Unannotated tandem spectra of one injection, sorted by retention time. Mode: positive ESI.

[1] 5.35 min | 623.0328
MZ;Abund
623.0324;1000
540.0070;925
477.9926;375
393.9716;272
558.0164;262
475.9932;206
455.9872;194
413.9753;163
415.9741;145
331.9558;116

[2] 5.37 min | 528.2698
MZ;Abund
528.2706;1000
159.1174;52
174.1293;50
128.0617;42
199.1455;39
293.1729;38
485.2505;38

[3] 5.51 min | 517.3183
MZ;Abund
184.0730;1000
365.3223;328
255.2089;166
383.3275;149
161.1322;136
201.1610;135
189.1651;133
213.1603;111
104.1035;99
145.1032;94

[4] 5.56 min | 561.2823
MZ;Abund
142.9361;1000
561.2838;965
441.3285;348
442.3326;206
505.2267;156
505.2019;114
148.0100;92
482.3474;82
271.2086;81
459.2505;73

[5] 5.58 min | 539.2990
MZ;Abund
441.3329;1000
442.3333;421
184.0738;397
459.3402;326
423.3238;105
443.3250;89
148.0013;86
460.3412;84
502.2563;60
481.2487;54

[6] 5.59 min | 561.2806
MZ;Abund
142.9368;1000
561.2863;745
441.3341;215
104.1075;94
144.9350;90
213.1643;61
442.3404;60
146.9541;52
160.9469;51
437.2460;47

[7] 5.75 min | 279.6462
MZ;Abund
184.0731;1000
104.1060;341
216.9781;264
228.9785;227
149.0126;194
240.0953;142
258.0384;127
190.9585;125
130.9996;109
124.9966;107

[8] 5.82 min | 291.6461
MZ;Abund
184.0723;1000
216.9811;357
104.1041;228
246.9921;168
228.9811;132
190.9640;120
240.0958;104
130.9990;104
119.0852;91
149.0051;91

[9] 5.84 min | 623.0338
MZ;Abund
540.0049;1000
623.0336;951
477.9863;394
393.9696;326
558.0223;241
475.9950;197
413.9770;167
415.9721;162
455.9818;161
331.9528;129

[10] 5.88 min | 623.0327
MZ;Abund
623.0337;1000
540.0054;965
477.9877;414
558.0184;349
455.9866;276
393.9725;266
475.9912;239
413.9769;210
541.0046;148
415.9664;142

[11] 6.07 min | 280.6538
MZ;Abund
184.0710;1000
216.9781;401
104.1056;398
228.9757;287
190.9644;228
167.0181;195
149.0133;194
240.0969;176
192.9546;147
112.9929;131

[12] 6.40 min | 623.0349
MZ;Abund
540.0045;1000
623.0323;979
477.9901;519
558.0157;385
475.9929;305
393.9695;283
455.9848;207
541.0050;169
415.9673;120
331.9538;103

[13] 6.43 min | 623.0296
MZ;Abund
623.0314;1000
540.0026;980
558.0151;394
477.9883;392
455.9873;333
475.9937;275
541.0106;187
413.9747;186
393.9685;183
331.9548;133

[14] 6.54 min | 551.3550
MZ;Abund
184.0723;1000
551.3602;327
104.1068;222
184.0370;153
258.1047;69
184.0147;53
124.9979;50
171.0694;47
176.9924;45
341.2880;43

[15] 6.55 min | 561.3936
MZ;Abund
561.3984;1000
501.3017;25
463.2332;25
140.0667;22
324.9560;21
232.8455;20
390.9922;19
463.3579;19

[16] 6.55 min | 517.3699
MZ;Abund
517.3712;1000
184.0680;37
459.2453;23
209.0711;19
474.2928;18
502.3195;18
309.2506;18
255.2160;17
126.0256;16
115.0749;16

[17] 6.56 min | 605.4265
MZ;Abund
605.4238;1000
200.9512;43
487.2879;43
345.2577;29
359.2087;29

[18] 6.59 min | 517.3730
MZ;Abund
517.3660;1000
104.1064;115
184.0599;79
201.1263;70
485.2649;53
297.2303;51
462.2825;51
203.1803;50
95.0838;46
133.0740;45

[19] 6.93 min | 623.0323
MZ;Abund
540.0034;1000
623.0303;779
477.9883;423
558.0122;380
413.9717;270
393.9701;268
455.9903;231
475.9956;227
415.9763;146
351.9629;136

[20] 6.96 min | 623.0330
MZ;Abund
540.0018;1000
623.0322;926
477.9878;448
558.0209;411
475.9919;303
393.9683;266
455.9878;245
413.9766;213
331.9557;197
541.0117;174

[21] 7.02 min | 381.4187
MZ;Abund
381.4173;1000
213.2345;139
130.1650;37

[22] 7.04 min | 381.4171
MZ;Abund
381.4203;1000
213.2277;172
329.2052;93
102.0888;48
325.3566;40

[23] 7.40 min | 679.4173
MZ;Abund
679.4171;1000
200.9470;94
226.9432;83
270.9745;77
336.9125;62
184.0703;51
134.9945;47

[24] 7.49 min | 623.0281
MZ;Abund
540.0041;1000
623.0339;914
477.9851;404
475.9989;258
558.0175;254
393.9712;225
413.9742;213
415.9747;211
455.9831;182
331.9494;133

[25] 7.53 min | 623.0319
MZ;Abund
540.0065;1000
623.0290;979
477.9903;462
558.0144;396
393.9677;374
476.0004;274
455.9892;263
331.9512;197
415.9759;181
541.0018;148

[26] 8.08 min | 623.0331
MZ;Abund
623.0347;1000
540.0089;963
477.9843;462
558.0205;379
393.9694;280
415.9723;272
475.9993;228
413.9776;200
455.9868;176
331.9479;157

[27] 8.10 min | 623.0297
MZ;Abund
540.0053;1000
623.0334;736
477.9874;368
393.9695;232
558.0112;227
475.9922;225
415.9682;215
413.9765;187
455.9822;182
331.9515;131

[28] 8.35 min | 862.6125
MZ;Abund
264.2651;1000
265.2698;251
520.5073;211
226.9511;172
264.2220;148
252.2703;131
282.2766;119
502.4906;108
158.9662;96
503.4977;89

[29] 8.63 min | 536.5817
MZ;Abund
536.5835;1000
200.9555;131
211.2146;88
158.9705;54
186.1886;51
184.8833;50
329.0854;50
311.2976;47

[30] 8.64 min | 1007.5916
MZ;Abund
939.5933;1000
940.6063;662
941.6046;272
200.9546;259
939.4893;228
226.9426;204
462.8724;202
158.9654;148
216.9241;148
940.4685;113

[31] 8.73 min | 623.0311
MZ;Abund
623.0255;1000
540.0070;956
477.9898;584
558.0203;556
226.9500;475
475.9836;414
393.9620;341
455.9813;279
413.9734;253
415.9613;209

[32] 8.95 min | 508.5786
MZ;Abund
508.5740;1000
284.3285;131
256.3020;87
184.8604;70
134.9997;69
184.8857;69
140.9751;60
158.9597;54

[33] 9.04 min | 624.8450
MZ;Abund
622.0312;1000
623.0262;155
540.0010;151
216.9191;140
226.9491;112
158.9593;79
200.9516;77
477.9931;73
541.0115;71
558.0200;65

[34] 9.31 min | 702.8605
MZ;Abund
226.9492;1000
158.9659;375
200.9523;114
362.9266;94
227.9516;62
294.9360;51
174.9513;46
294.8650;45
218.9190;36
216.9025;34

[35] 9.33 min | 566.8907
MZ;Abund
226.9496;1000
158.9641;778
564.6190;677
158.9370;96
227.9527;89
159.9679;69
294.9386;52
379.3911;49
184.8824;48
216.9231;44

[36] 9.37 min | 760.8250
MZ;Abund
226.9505;1000
216.9196;666
158.9654;365
352.8969;203
218.9230;169
135.0013;117
200.9481;102
420.8832;100
362.9261;99
216.8788;94

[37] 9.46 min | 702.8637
MZ;Abund
226.9500;1000
158.9633;342
200.9505;127
216.9213;79
362.9307;78
430.9009;67
158.9286;58
294.9337;57
227.9489;40
296.8957;40

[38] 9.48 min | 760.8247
MZ;Abund
226.9519;1000
216.9180;520
218.9258;172
352.8937;137
430.9022;86
422.8905;86
200.9408;83
226.9115;80
420.8688;77
158.9623;76

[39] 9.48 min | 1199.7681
MZ;Abund
1199.7714;1000
1197.7642;100
226.9414;36
1197.6604;21
624.8584;18
422.8791;18
676.3642;15
960.7387;14
675.3403;13
385.1639;13

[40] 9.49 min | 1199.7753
MZ;Abund
1199.7701;1000
1197.7638;39
226.9511;17
1198.1708;14
1196.8167;11
732.4197;10
368.8739;10
488.8901;10
530.7704;10

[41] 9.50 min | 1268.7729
MZ;Abund
1199.7784;1000
1200.7815;635
1201.8004;229
1199.5444;118
1201.6675;98
1200.5050;88
1202.7572;65
1200.5913;61
1201.6035;55
629.3836;48

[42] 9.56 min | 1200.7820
MZ;Abund
1200.7812;1000
226.9471;401
556.8557;113
1198.7091;108
1197.7667;100
488.8838;95
200.9420;79
498.9031;79
362.9317;77
331.0921;74

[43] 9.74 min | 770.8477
MZ;Abund
226.9511;1000
362.9268;161
158.9616;152
430.9182;68
294.9374;65
216.9166;42
498.9060;37
218.9270;36
200.9429;32
295.9469;29

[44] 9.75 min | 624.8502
MZ;Abund
622.0281;1000
226.9513;457
216.9216;392
158.9641;259
623.0233;202
200.9515;165
540.0023;149
218.9208;142
477.9998;57
352.9073;52

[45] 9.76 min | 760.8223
MZ;Abund
226.9510;1000
216.9210;653
352.8835;263
158.9653;233
218.9208;229
200.9523;193
362.9244;113
420.8810;97
430.9180;76
437.1663;73

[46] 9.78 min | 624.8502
MZ;Abund
622.0314;1000
226.9492;456
216.9228;427
158.9644;360
623.0395;202
540.0109;175
218.9222;101
227.9547;89
477.9854;87
393.9643;83

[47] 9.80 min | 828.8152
MZ;Abund
226.9488;1000
216.9231;393
420.8773;208
352.8923;179
158.9639;144
362.9212;130
218.9225;119
488.8752;95
284.9148;93
294.9431;85

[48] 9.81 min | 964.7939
MZ;Abund
226.9498;1000
420.8799;264
352.8943;239
430.9173;234
158.9648;223
216.9202;170
299.1853;145
218.9187;134
422.8882;123
200.9531;122

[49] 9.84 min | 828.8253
MZ;Abund
226.9510;1000
216.9205;222
420.8752;149
166.1085;110
352.8647;102
352.9011;99
362.9254;96
218.9143;94
158.9634;88
294.9398;78

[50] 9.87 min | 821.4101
MZ;Abund
685.4329;1000
686.4308;473
687.4351;118
685.2697;61
216.9227;57
226.9408;46
420.8842;35
216.8962;26
686.2866;22
688.4194;22

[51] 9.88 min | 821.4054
MZ;Abund
685.4335;1000
686.4365;424
226.9464;117
687.4449;109
216.9177;89
685.3038;47
352.8947;39
344.8683;28
727.4556;28
472.8872;28

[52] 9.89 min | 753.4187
MZ;Abund
685.4330;1000
686.4319;432
216.9230;369
226.9495;176
687.4435;126
685.2716;85
686.3635;68
200.9566;62
218.9073;62
362.9268;52

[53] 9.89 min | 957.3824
MZ;Abund
226.9485;1000
158.9617;251
685.4318;192
216.9174;99
294.9345;93
420.8821;88
299.1765;65
686.4504;56
336.9321;48
227.9527;47

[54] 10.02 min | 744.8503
MZ;Abund
200.9511;1000
270.9743;268
336.9233;256
226.9496;225
135.0014;131
227.9470;61
268.9493;57
202.9416;57
216.9135;55
158.9575;54

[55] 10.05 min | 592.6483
MZ;Abund
592.6465;1000
226.9556;115
158.9576;85
218.9135;65
134.9994;56
318.9909;55
589.3572;54
208.9003;54
410.1593;52

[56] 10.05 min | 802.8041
MZ;Abund
226.9508;1000
200.9504;290
158.9636;182
601.4177;127
264.2735;100
362.9210;80
430.8970;79
743.4343;77
420.8959;62
404.9012;56

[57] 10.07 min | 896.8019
MZ;Abund
226.9508;1000
216.9214;250
352.8776;223
420.8672;222
430.9194;154
218.9152;124
354.9038;114
200.9520;103
422.8749;96
158.9627;94

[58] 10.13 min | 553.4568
MZ;Abund
553.4560;1000
550.6313;390
158.9648;247
226.9537;233
551.6265;213
216.9209;177
296.3307;78
551.3117;57
158.9362;56
302.9469;56

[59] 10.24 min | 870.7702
MZ;Abund
226.9485;1000
362.9262;315
158.9608;192
336.9226;192
200.9531;145
260.9494;115
430.9189;111
394.8911;110
227.9507;95
294.9378;82

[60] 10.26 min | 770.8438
MZ;Abund
226.9485;1000
362.9222;159
158.9617;113
430.9086;91
294.9312;74
216.9206;49
200.9498;46
227.9552;40
158.9334;29
134.9983;26

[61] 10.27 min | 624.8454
MZ;Abund
622.0217;1000
226.9494;473
158.9624;273
216.9224;228
623.0347;190
540.0027;187
621.9271;124
218.9155;87
622.9301;79
134.9951;76

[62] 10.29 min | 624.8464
MZ;Abund
622.0281;1000
226.9484;432
216.9221;296
540.0001;260
158.9628;240
623.0065;230
623.0334;216
621.9411;130
218.9104;87
558.0079;84

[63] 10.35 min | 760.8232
MZ;Abund
226.9483;1000
216.9213;503
158.9652;207
218.9190;140
420.8728;120
352.8970;104
200.9549;101
354.8894;78
362.9149;64
294.9425;62

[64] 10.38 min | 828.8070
MZ;Abund
226.9492;1000
216.9203;429
420.8800;319
352.8927;281
362.9256;164
158.9603;148
354.8922;120
294.9398;114
200.9453;87
227.9515;74

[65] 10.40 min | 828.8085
MZ;Abund
226.9516;1000
216.9218;255
362.9269;203
294.9372;182
352.9008;162
420.8835;141
158.9628;117
422.8840;87
430.8867;80
218.9148;79

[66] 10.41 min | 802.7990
MZ;Abund
226.9510;1000
158.9644;172
200.9548;132
430.9156;113
336.9311;93
362.9262;92
294.9341;77
430.8866;68
270.9750;66
420.8852;59

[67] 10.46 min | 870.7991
MZ;Abund
226.9505;1000
158.9611;203
362.9285;184
336.9259;130
294.9364;116
430.9203;104
200.9537;93
227.9554;88
430.8962;88
422.8898;80

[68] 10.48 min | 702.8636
MZ;Abund
226.9493;1000
158.9630;279
362.9260;137
294.9325;47
227.9529;47
430.9077;22
362.8316;16
162.0261;15
159.0743;15
200.9519;15

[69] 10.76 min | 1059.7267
MZ;Abund
226.9501;1000
158.9639;753
362.9284;159
447.8984;150
515.8953;121
430.9097;73
313.0401;71
855.7531;66
311.9178;65
856.6969;62

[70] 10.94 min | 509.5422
MZ;Abund
509.5415;1000
242.2817;400
214.2487;258
270.3116;242
243.2865;56
242.2414;55
283.2528;55
215.2569;51
214.1921;43
506.3506;40

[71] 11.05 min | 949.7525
MZ;Abund
881.7620;1000
882.7307;535
883.7682;271
881.6451;256
599.4986;210
577.5233;166
882.6254;157
270.9734;148
200.9420;106
600.4843;102

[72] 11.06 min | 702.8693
MZ;Abund
226.9517;1000
158.9630;387
362.9279;180
294.9392;112
430.9073;80
227.9649;64
496.0060;52

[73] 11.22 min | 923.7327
MZ;Abund
855.7448;1000
856.7457;565
599.5011;170
857.7579;163
857.7088;116
577.5055;111
856.6435;83
573.5020;76
571.4806;70
857.6357;61

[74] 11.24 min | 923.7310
MZ;Abund
855.7363;1000
856.7507;638
857.7259;158
857.7711;125
599.5122;119
855.5989;104
226.9531;91
578.5369;77
600.4940;74
577.5258;59

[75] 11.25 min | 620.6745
MZ;Abund
620.6757;1000
540.0022;593
557.9844;243
393.9596;189
558.0376;172
413.9888;152
540.9698;134
331.9584;128
433.9806;124
477.9836;124

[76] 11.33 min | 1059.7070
MZ;Abund
226.9490;1000
158.9637;778
175.0350;105
855.7682;81
226.8911;76
856.7755;55
855.7285;45

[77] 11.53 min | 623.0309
MZ;Abund
455.9872;1000
623.0269;795
540.0035;718
478.0016;626
620.6562;382
373.9708;335
620.6981;332
541.0005;313
558.0328;313
394.9511;307

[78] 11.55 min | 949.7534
MZ;Abund
881.7608;1000
882.7562;687
883.7754;284
577.5190;112
599.5027;103
600.5020;89
881.5895;72
883.6878;70
599.4229;56
277.2177;53

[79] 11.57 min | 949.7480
MZ;Abund
881.7533;1000
882.7513;459
883.7735;233
599.5057;151
883.7058;102
577.5092;85
884.7762;67
625.4990;60
603.5305;59
577.4133;59

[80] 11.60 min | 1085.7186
MZ;Abund
226.9517;1000
158.9636;829
881.7701;125
881.6841;115
882.7508;79
227.9322;56
129.9963;49
883.7445;45

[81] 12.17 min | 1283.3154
MZ;Abund
1283.3177;1000
1281.3245;728
226.9520;635
158.9622;141
430.9133;92
216.9201;74
472.9001;73
498.9041;72
608.8815;66
1281.1545;66

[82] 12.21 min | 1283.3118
MZ;Abund
1283.3149;1000
226.9517;755
1281.3296;558
430.9184;172
158.9632;141
362.9280;130
566.8873;103
294.9320;81
812.8057;81
292.1060;72

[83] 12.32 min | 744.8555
MZ;Abund
200.9512;1000
336.9257;288
226.9536;264
404.9131;81
158.9680;79
472.9004;62
336.8603;51
446.9066;44
268.9324;42
378.9081;39

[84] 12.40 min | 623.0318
MZ;Abund
540.0044;1000
623.0274;941
477.9882;432
558.0178;335
455.9889;240
475.9936;218
393.9682;197
331.9531;178
413.9794;130
353.9532;124

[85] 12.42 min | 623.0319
MZ;Abund
540.0035;1000
623.0349;898
477.9889;490
558.0108;265
393.9654;238
455.9901;197
475.9962;186
413.9736;164
351.9585;153
415.9780;135

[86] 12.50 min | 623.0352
MZ;Abund
623.0325;1000
540.0051;957
477.9871;359
558.0168;329
393.9714;237
475.9884;214
455.9748;177
415.9730;173
413.9790;164
541.0084;153

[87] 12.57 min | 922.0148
MZ;Abund
922.0154;1000
301.1436;254
622.0312;95
677.9832;85
672.5107;71
301.0978;64
302.1403;58
856.1184;55
769.4327;52

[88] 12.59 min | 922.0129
MZ;Abund
922.0109;1000
301.1479;242
301.1232;146
622.0104;146
302.1415;81
705.9462;66
104.0959;65
644.0148;53
677.9777;51
499.1016;47

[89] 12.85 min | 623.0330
MZ;Abund
540.0062;1000
623.0318;877
477.9902;386
558.0182;332
455.9870;234
393.9709;228
475.9927;210
413.9779;145
415.9721;142
331.9537;126

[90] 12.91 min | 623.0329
MZ;Abund
540.0065;1000
623.0302;884
477.9882;405
558.0181;342
475.9938;244
455.9860;210
393.9674;191
415.9717;152
331.9546;136
413.9776;128

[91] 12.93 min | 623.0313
MZ;Abund
540.0068;1000
623.0317;910
477.9903;377
558.0156;366
475.9936;234
393.9698;221
455.9854;217
415.9709;130
413.9757;124
331.9506;116

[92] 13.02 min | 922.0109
MZ;Abund
922.0187;1000
301.1394;134
301.1046;31
621.9828;28
262.8791;26

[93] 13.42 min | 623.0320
MZ;Abund
540.0072;1000
623.0311;897
477.9891;373
558.0180;353
393.9695;229
455.9853;228
475.9958;213
413.9757;150
415.9709;143
331.9543;130

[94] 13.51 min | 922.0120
MZ;Abund
922.0179;1000
301.1383;78
789.9523;45
644.0175;32
679.9805;30
833.3606;28
723.7456;27
621.9867;27

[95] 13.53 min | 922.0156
MZ;Abund
922.0153;1000
301.1392;66
677.9753;66
622.0035;47
302.1478;32
677.9080;28
748.7322;28

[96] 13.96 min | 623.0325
MZ;Abund
540.0043;1000
623.0322;899
477.9896;423
558.0176;362
455.9878;232
475.9950;194
393.9678;191
413.9758;149
331.9557;141
415.9707;130

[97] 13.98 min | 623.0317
MZ;Abund
540.0071;1000
623.0330;893
477.9883;384
558.0172;313
393.9696;212
475.9943;206
455.9869;196
413.9739;154
415.9728;151
331.9515;122

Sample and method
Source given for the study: animalia
Acquired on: maXis
Preparation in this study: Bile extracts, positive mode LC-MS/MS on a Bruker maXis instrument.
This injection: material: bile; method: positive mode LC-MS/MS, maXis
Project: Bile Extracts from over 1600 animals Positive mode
